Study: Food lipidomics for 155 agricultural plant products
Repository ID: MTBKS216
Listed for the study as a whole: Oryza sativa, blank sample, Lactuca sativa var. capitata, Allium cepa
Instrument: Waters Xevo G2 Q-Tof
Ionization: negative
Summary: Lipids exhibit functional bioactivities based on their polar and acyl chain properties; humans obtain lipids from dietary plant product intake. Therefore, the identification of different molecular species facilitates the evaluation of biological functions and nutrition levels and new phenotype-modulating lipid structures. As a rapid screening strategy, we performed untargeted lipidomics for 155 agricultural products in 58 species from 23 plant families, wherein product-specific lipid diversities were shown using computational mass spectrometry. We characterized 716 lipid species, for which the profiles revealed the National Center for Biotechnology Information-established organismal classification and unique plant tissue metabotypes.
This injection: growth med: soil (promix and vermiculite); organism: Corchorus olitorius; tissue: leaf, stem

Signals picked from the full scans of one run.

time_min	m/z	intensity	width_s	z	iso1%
5.62	872.684	5.7e2	7	-	-
5.62	1002.566	5.5e2	7	-	-
5.62	1081.418	4.2e2	6	-	-
5.62	1022.510	3.2e2	9	-	-
5.62	1079.405	2.8e2	6	-	-
5.62	1035.584	2.4e2	9	-	-
5.63	1454.017	6.8e2	5	-	-
5.66	1456.034	4.2e2	5	-	-
5.67	142.885	2.1e2	17	-	-
5.69	884.675	7.5e2	5	-	-
5.69	856.605	3.6e2	12	-	-
5.71	870.621	7.2e2	8	-	-
5.71	778.590	6.6e2	4	-	-
5.71	844.572	3.1e2	3	-	-
5.71	150.070	2.6e2	9	-	-
5.72	764.657	4.9e2	4	-	-
5.72	1053.738	2.6e2	4	-	-
5.72	688.595	1.9e2	5	-	-
5.74	843.683	3.1e2	6	-	-
5.74	788.649	2.7e2	4	-	-
5.74	671.460	6.5e2	6	-	-
5.74	774.598	2.5e2	3	-	-
5.74	148.052	2.4e2	10	-	-
5.75	1000.686	3.8e2	2	-	-
5.75	978.741	7.3e2	6	-	-
5.75	969.682	7.0e2	6	-	-
5.75	989.632	2.6e2	4	-	-
5.75	144.883	2.0e2	9	-	-
5.76	887.658	5.5e2	8	-	-
5.76	1080.751	3.6e2	3	-	-
5.76	802.569	2.4e2	5	-	-
5.77	955.725	6.8e2	5	1	84
5.77	985.705	3.8e2	6	-	-
5.77	1001.693	2.2e2	4	-	-
5.78	939.535	5.0e2	5	-	-
5.78	134.893	3.1e2	4	-	-
5.78	101.932	3.0e2	7	-	-
5.78	970.618	2.3e2	3	-	-
5.78	930.713	2.2e2	7	1	63
5.78	802.669	2.0e2	4	-	-
